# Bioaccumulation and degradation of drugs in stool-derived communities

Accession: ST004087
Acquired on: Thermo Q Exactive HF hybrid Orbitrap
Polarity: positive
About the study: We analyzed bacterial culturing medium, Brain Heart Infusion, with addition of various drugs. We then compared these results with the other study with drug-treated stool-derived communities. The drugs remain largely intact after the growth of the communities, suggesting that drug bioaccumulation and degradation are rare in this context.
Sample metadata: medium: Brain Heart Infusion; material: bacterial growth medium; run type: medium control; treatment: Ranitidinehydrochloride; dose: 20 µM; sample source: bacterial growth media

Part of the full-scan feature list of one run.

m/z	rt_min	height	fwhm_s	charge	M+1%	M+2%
661.2862	2.76	5.2e5	2	-	-	-
265.1296	2.76	5.0e5	3	-	-	-
557.2933	2.76	4.7e5	5	-	-	-
674.2992	2.76	4.4e5	2	-	-	-
654.8617	2.76	3.8e5	3	2	112	-
329.0051	2.76	3.6e5	3	-	-	-
429.7306	2.76	3.6e5	3	-	-	-
292.1030	2.76	3.4e5	2	-	-	-
334.1609	2.76	4.5e6	4	1	13	-
374.6889	2.76	3.7e6	2	2	74	-
336.2282	2.76	3.5e6	2	1	20	-
142.0976	2.76	3.4e6	2	-	-	-
437.2510	2.76	2.8e6	5	-	-	-
345.2498	2.76	2.7e6	2	-	-	-
422.2495	2.76	1.9e6	2	-	-	-
557.3661	2.76	1.5e6	3	1	35	-
287.1172	2.76	1.4e6	2	-	-	-
687.3332	2.76	1.3e6	2	2	88	-
446.2244	2.76	1.0e6	3	-	-	-
179.1284	2.76	9.6e5	2	-	-	-
254.6478	2.76	8.6e5	2	-	-	-
499.2589	2.76	8.0e5	4	2	60	-
718.3620	2.76	6.8e5	2	-	-	-
638.4236	2.76	5.2e5	4	-	-	-
647.3249	2.76	5.2e5	2	-	-	-
182.9853	2.76	5.0e5	18	-	-	-
149.0267	2.77	4.6e6	2	-	-	-
465.1654	2.77	4.5e6	2	1	25	-
368.2298	2.77	3.2e6	2	-	-	-
253.0933	2.77	2.4e6	2	-	-	-
233.1497	2.77	2.0e6	2	-	-	-
653.3616	2.77	1.6e6	2	-	-	-
188.0353	2.77	1.5e6	2	-	-	-
722.3175	2.77	1.3e6	3	-	-	-
304.1615	2.77	1.3e6	2	-	-	-
357.1882	2.77	1.2e6	2	-	-	-
170.1653	2.77	8.7e5	2	-	-	-
180.0867	2.77	8.7e5	5	-	-	-
432.2085	2.77	8.1e5	5	-	-	-
167.0528	2.77	7.5e5	2	-	-	-
253.1294	2.77	6.3e5	3	-	-	-
334.1437	2.77	6.2e5	2	-	-	-
404.7553	2.77	5.0e5	2	-	-	-
368.1462	2.77	4.6e5	2	-	-	-
214.1188	2.77	4.2e5	2	-	-	-
129.1387	2.77	4.1e5	2	-	-	-
85.0765	2.77	3.4e5	2	-	-	-
218.1248	2.78	4.7e6	2	1	11	-
340.1981	2.78	3.3e6	3	1	21	-
231.0977	2.78	1.7e6	2	-	-	-
383.2041	2.78	1.7e6	3	-	-	-
487.2174	2.78	1.2e6	2	-	-	-
303.1455	2.78	8.7e5	2	-	-	-
454.1934	2.78	4.8e5	2	-	-	-
230.1863	2.78	3.8e6	2	-	-	-
364.1617	2.78	2.2e6	2	1	18	-
274.0921	2.78	1.8e6	5	-	-	-
502.2509	2.78	1.1e6	4	-	-	-
433.1929	2.78	8.4e5	3	-	-	-
442.2775	2.78	6.0e5	7	-	-	-
184.0734	2.79	4.6e6	2	-	-	-
656.3805	2.79	3.1e6	2	1	38	-
125.0001	2.79	2.8e6	2	-	-	-
519.2294	2.79	2.8e6	2	-	-	-
389.2032	2.79	2.6e6	2	-	-	-
263.1064	2.79	2.6e6	2	-	-	-
545.3078	2.79	2.5e6	1	1	15	-
252.1710	2.79	2.4e6	3	-	-	-
259.2754	2.79	2.0e6	2	-	-	-
256.9528	2.79	1.9e6	2	-	-	-
198.1238	2.79	1.9e6	2	-	-	-
328.6937	2.79	1.7e6	2	2	45	-
64.7777	2.79	1.4e6	2	-	-	-
423.2598	2.79	1.4e6	2	-	-	-
361.1982	2.79	1.4e6	3	-	-	-
573.2890	2.79	1.3e6	2	-	-	-
265.0850	2.79	1.2e6	3	-	-	-
612.3007	2.79	1.2e6	2	-	-	-
64.7787	2.79	1.1e6	2	-	-	-
523.2259	2.79	8.9e5	2	-	-	-
296.0658	2.79	8.8e5	2	-	-	-
467.2616	2.79	8.4e5	3	-	-	-
241.1296	2.79	5.5e5	5	-	-	-
259.2838	2.79	5.4e5	2	-	-	-
577.2832	2.79	4.8e5	2	-	-	-
329.1823	2.80	2.1e6	3	-	-	-
477.2195	2.80	2.0e6	3	-	-	-
551.2875	2.80	1.6e6	1	-	-	-
440.2253	2.80	9.9e5	2	-	-	-
302.5214	2.80	8.9e5	3	-	-	-
226.1551	2.80	8.9e5	4	-	-	-
424.2194	2.80	8.2e5	3	-	-	-
303.1550	2.80	7.9e5	2	-	-	-
650.3672	2.80	7.3e5	3	-	-	-
423.2354	2.80	7.3e5	6	-	-	-
430.2774	2.80	6.5e5	5	-	-	-
488.3079	2.80	6.4e5	5	-	-	-
404.2139	2.80	6.1e5	2	-	-	-
516.3145	2.80	4.9e5	4	-	-	-
109.0690	2.80	3.3e6	2	-	-	-
325.0433	2.80	1.4e6	3	-	-	-
438.2546	2.80	1.2e6	2	-	-	-
608.2956	2.80	1.0e6	2	-	-	-
780.4977	2.80	9.9e5	3	-	-	-
239.1391	2.80	9.4e5	4	-	-	-
391.1824	2.80	8.1e5	5	-	-	-
598.3929	2.80	7.5e5	3	-	-	-
687.3924	2.80	6.1e5	2	-	-	-
241.6578	2.80	5.7e5	3	-	-	-
482.3092	2.80	4.2e5	5	-	-	-
333.1923	2.81	3.1e6	3	-	-	-
83.0608	2.81	1.3e6	2	-	-	-
245.1262	2.81	1.2e6	2	-	-	-
390.1978	2.81	1.1e6	2	-	-	-
227.1029	2.81	1.0e6	4	-	-	-
61.0317	2.81	9.7e5	2	-	-	-
292.1501	2.81	7.5e5	4	-	-	-
61.0326	2.81	7.2e5	2	-	-	-
415.2271	2.81	7.0e5	3	-	-	-
63.2034	2.81	6.5e5	2	-	-	-
457.2402	2.81	6.2e5	4	-	-	-
342.0699	2.81	5.9e5	3	-	-	-
449.2247	2.81	5.6e5	3	-	-	-
248.1132	2.81	5.6e5	5	-	-	-
243.1702	2.81	5.1e5	3	-	-	-
72.0511	2.81	5.0e5	5	-	-	-
447.2090	2.81	4.3e5	5	-	-	-
116.0345	2.81	4.6e6	2	-	-	-
362.1559	2.81	2.8e6	2	-	-	-
319.1401	2.81	2.6e6	2	-	-	-
588.2995	2.81	2.0e6	2	1	36	-
302.1350	2.81	1.9e6	3	-	-	-
436.2407	2.81	1.7e6	2	-	-	-
398.2043	2.81	1.6e6	2	-	-	-
531.2776	2.81	1.4e6	2	-	-	-
248.1243	2.81	1.2e6	3	-	-	-
192.0867	2.81	1.1e6	4	-	-	-
387.1991	2.81	1.0e6	2	-	-	-
74.0242	2.81	1.0e6	3	-	-	-
65.0485	2.81	8.7e5	3	-	-	-
370.2087	2.81	8.4e5	8	-	-	-
150.0762	2.81	7.7e5	2	-	-	-
156.0769	2.81	7.4e5	3	-	-	-
408.1976	2.81	7.2e5	5	-	-	-
660.3200	2.81	7.1e5	3	-	-	-
486.2344	2.81	7.0e5	2	-	-	-
504.2299	2.81	6.9e5	4	-	-	-
98.0240	2.81	6.8e5	1	-	-	-
394.1282	2.81	6.7e5	2	-	-	-
155.0428	2.81	6.1e5	2	-	-	-
72.0500	2.81	6.1e5	5	-	-	-
377.2035	2.81	5.4e5	2	-	-	-
63.2043	2.81	5.0e5	2	-	-	-
346.1616	2.81	4.5e5	3	-	-	-
631.3233	2.82	4.0e6	2	1	49	-
151.0794	2.82	2.7e6	2	-	-	-
385.1291	2.82	2.5e6	2	1	27	-
620.2778	2.82	2.2e6	2	1	30	-
428.2869	2.82	1.8e6	4	-	-	-
199.0827	2.82	1.6e6	2	-	-	-
162.0761	2.82	1.4e6	5	-	-	-
453.2461	2.82	1.3e6	3	-	-	-
149.0576	2.82	1.3e6	2	-	-	-
134.0579	2.82	1.1e6	2	-	-	-
359.1566	2.82	7.5e5	3	-	-	-
460.3131	2.82	7.2e5	5	-	-	-
483.2564	2.82	7.1e5	3	-	-	-
299.1006	2.82	7.0e5	2	-	-	-
70.0293	2.82	5.9e5	3	-	-	-
138.0915	2.82	5.0e5	2	-	-	-
136.0619	2.82	4.3e5	14	-	-	-
540.2763	2.82	4.1e5	2	-	-	-
188.1758	2.83	4.7e6	2	-	-	-
389.2507	2.83	2.9e6	2	-	-	-
201.0871	2.83	2.5e6	2	-	-	-
678.3207	2.83	2.0e6	2	1	44	-
343.1726	2.83	1.9e6	2	-	-	-
275.1254	2.83	1.8e6	2	-	-	-
218.1864	2.83	1.2e6	2	-	-	-
189.0871	2.83	1.1e6	2	-	-	-
289.1508	2.83	9.9e5	4	-	-	-
393.2245	2.83	9.7e5	2	-	-	-
377.2220	2.83	6.8e5	2	-	-	-
422.2397	2.83	6.6e5	2	-	-	-
85.0288	2.83	6.0e5	2	-	-	-
509.2725	2.83	5.9e5	2	-	-	-
388.2193	2.83	5.7e5	2	-	-	-
264.1082	2.83	5.3e5	9	-	-	-
647.3606	2.83	5.3e5	2	-	-	-
239.1505	2.83	5.1e5	3	-	-	-
446.2983	2.83	4.2e5	3	-	-	-
359.2403	2.83	4.3e6	5	1	16	-
203.1392	2.83	3.6e6	2	-	-	-
238.1551	2.83	3.2e6	2	-	-	-
301.1507	2.83	3.1e6	2	-	-	-
566.2936	2.83	2.7e6	2	-	-	-
283.6503	2.83	1.7e6	2	2	34	-
373.2559	2.83	1.5e6	3	-	-	-
379.2090	2.83	1.5e6	4	-	-	-
408.2343	2.83	1.3e6	2	-	-	-
